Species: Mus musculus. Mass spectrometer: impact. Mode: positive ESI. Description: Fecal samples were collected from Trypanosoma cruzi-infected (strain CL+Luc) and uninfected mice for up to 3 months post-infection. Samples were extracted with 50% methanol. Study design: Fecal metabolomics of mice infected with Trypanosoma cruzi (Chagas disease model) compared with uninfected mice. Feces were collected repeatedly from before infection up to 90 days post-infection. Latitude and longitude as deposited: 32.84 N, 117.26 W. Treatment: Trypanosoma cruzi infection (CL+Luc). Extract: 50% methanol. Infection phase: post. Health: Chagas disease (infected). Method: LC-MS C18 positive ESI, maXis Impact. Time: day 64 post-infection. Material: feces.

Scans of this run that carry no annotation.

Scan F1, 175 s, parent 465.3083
84.051: 40; 84.087: 47; 86.101: 72; 98.066: 53; 100.081: 299; 110.075: 62; 115.091: 74; 116.077: 42; 130.091: 359; 150.063: 39; 156.083: 56; 162.058: 88; 168.072: 50; 171.153: 377; 172.158: 46; 183.153: 39; 188.074: 40; 191.094: 51; 201.163: 163; 202.109: 40; 207.117: 38; 208.067: 47; 209.108: 81; 210.108: 42; 220.136: 56; 222.111: 39; 237.103: 208; 238.103: 42; 239.117: 54; 250.135: 73; 295.092: 47; 317.256: 79; 349.216: 57; 350.188: 42; 366.241: 66; 465.311: 999

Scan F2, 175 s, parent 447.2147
70.070: 49; 72.087: 53; 84.085: 59; 86.101: 124; 110.075: 74; 116.076: 116; 117.039: 97; 120.049: 69; 128.074: 60; 129.107: 82; 145.034: 295; 145.068: 60; 146.038: 66; 148.054: 65; 149.066: 71; 150.062: 78; 162.061: 139; 162.101: 49; 171.151: 53; 174.075: 51; 175.043: 108; 175.076: 62; 177.059: 999; 178.075: 206; 179.081: 65; 185.175: 53; 218.103: 49; 220.104: 51; 239.119: 66; 282.032: 52; 283.086: 49; 311.097: 79; 323.093: 64; 347.167: 68; 400.150: 47; 445.222: 59

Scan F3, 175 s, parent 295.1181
84.052: 48; 84.086: 217; 86.101: 46; 96.051: 63; 107.053: 95; 110.077: 101; 120.050: 72; 120.084: 99; 121.068: 120; 129.107: 122; 130.055: 69; 132.049: 46; 134.063: 50; 136.067: 999; 137.066: 104; 138.035: 49; 146.068: 61; 147.049: 46; 147.123: 46; 148.064: 45; 149.065: 109; 151.046: 58; 162.047: 380; 175.126: 42; 176.065: 50; 177.065: 43; 184.040: 45; 187.036: 41; 190.053: 56; 221.133: 40; 226.050: 71; 234.040: 54; 238.042: 43; 251.139: 52; 282.035: 59; 293.183: 42

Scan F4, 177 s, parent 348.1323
82.071: 26; 84.087: 46; 86.103: 53; 105.062: 87; 123.050: 26; 129.107: 86; 130.070: 24; 132.049: 389; 133.056: 65; 137.051: 32; 144.088: 27; 146.062: 30; 150.065: 38; 155.087: 26; 162.061: 42; 169.079: 34; 170.090: 36; 173.133: 29; 176.078: 39; 188.097: 32; 211.087: 37; 212.092: 26; 216.116: 75; 237.093: 27; 239.086: 38; 244.112: 320; 245.117: 29; 248.144: 222; 249.124: 37; 313.097: 31; 328.010: 29; 329.115: 79; 330.122: 999; 331.126: 131; 332.132: 42; 348.132: 474

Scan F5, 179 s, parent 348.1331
84.088: 46; 86.103: 53; 105.064: 70; 110.078: 69; 120.086: 42; 129.107: 82; 132.048: 565; 133.053: 65; 146.065: 122; 150.061: 43; 170.084: 55; 176.077: 55; 188.095: 110; 189.097: 44; 193.080: 46; 195.090: 52; 211.091: 160; 222.078: 46; 223.077: 83; 239.085: 44; 240.099: 74; 244.111: 360; 248.141: 130; 249.124: 46; 266.012: 43; 282.008: 45; 283.110: 89; 284.020: 72; 311.105: 56; 313.098: 65; 329.114: 170; 330.028: 61; 330.123: 999; 331.128: 243; 332.126: 61; 348.133: 557

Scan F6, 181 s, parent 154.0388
56.974: 44; 105.047: 38; 117.064: 81; 128.054: 999; 129.052: 166; 130.069: 56; 132.049: 61; 145.054: 94; 146.064: 541

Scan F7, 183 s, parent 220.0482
105.075: 55; 107.053: 123; 116.054: 58; 118.071: 63; 120.088: 61; 121.070: 58; 128.055: 315; 130.070: 328; 132.048: 185; 133.000: 91; 144.048: 105; 144.097: 64; 146.065: 999; 147.069: 99; 148.083: 83; 158.062: 75; 161.033: 65; 162.059: 338; 174.029: 59; 184.011: 177; 186.030: 79; 192.038: 94; 200.006: 74; 202.022: 370; 205.024: 85; 213.047: 57; 218.017: 120

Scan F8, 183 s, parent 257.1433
72.088: 150; 110.104: 130; 116.055: 104; 123.049: 250; 132.044: 230; 133.081: 105; 137.112: 109; 146.042: 401; 146.065: 376; 158.075: 162; 159.048: 111; 160.037: 374; 161.063: 142; 162.035: 184; 162.061: 146; 170.075: 232; 176.075: 141; 183.068: 126; 186.073: 120; 188.086: 895; 192.066: 129; 198.931: 110; 214.065: 905; 215.064: 123; 216.082: 121; 216.941: 150; 220.174: 750; 221.176: 182; 225.057: 153; 232.075: 555; 234.955: 482; 238.040: 116; 238.184: 999; 239.189: 246; 249.060: 117; 252.963: 112

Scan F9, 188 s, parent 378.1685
70.071: 215; 86.103: 70; 110.078: 49; 112.079: 54; 115.091: 45; 117.059: 49; 120.087: 132; 123.049: 42; 133.037: 54; 136.081: 80; 139.090: 48; 146.067: 57; 149.063: 56; 156.084: 47; 159.097: 86; 162.063: 78; 167.084: 60; 171.088: 45; 172.091: 91; 185.096: 569; 186.097: 46; 198.071: 62; 200.074: 68; 201.059: 46; 213.093: 57; 216.080: 45; 231.068: 73; 243.092: 999; 244.093: 129; 263.143: 224; 264.143: 55; 295.098: 64; 313.095: 45; 314.122: 47; 359.138: 60; 376.180: 55

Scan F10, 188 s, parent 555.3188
99.097: 18; 100.081: 277; 101.085: 27; 155.122: 108; 162.060: 19; 171.154: 160; 225.096: 63; 271.215: 58; 421.215: 133; 422.215: 42; 438.243: 59; 439.229: 62; 520.284: 39; 537.309: 895; 538.311: 380; 539.316: 62; 555.319: 999

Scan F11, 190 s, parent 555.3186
100.081: 251; 101.083: 20; 155.123: 117; 162.060: 18; 171.153: 156; 172.152: 25; 225.096: 57; 271.216: 54; 421.217: 145; 422.211: 30; 438.240: 57; 439.231: 50; 519.291: 18; 520.285: 32; 521.288: 20; 537.208: 20; 537.308: 853; 538.312: 312; 539.312: 37; 553.260: 20; 555.320: 999

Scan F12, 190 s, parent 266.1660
72.086: 152; 84.085: 54; 91.058: 37; 94.047: 36; 105.075: 54; 107.054: 31; 107.092: 41; 120.087: 38; 121.070: 30; 121.099: 29; 122.042: 74; 129.107: 42; 135.092: 38; 137.064: 999; 138.067: 78; 143.067: 71; 144.086: 135; 146.065: 28; 149.067: 35; 151.078: 67; 152.020: 32; 161.107: 31; 162.057: 40; 163.080: 53; 167.072: 38; 176.077: 44; 177.058: 181; 189.055: 30; 190.090: 42; 191.074: 192; 203.072: 40; 218.086: 36; 219.070: 181; 221.063: 69; 225.091: 28; 253.090: 77
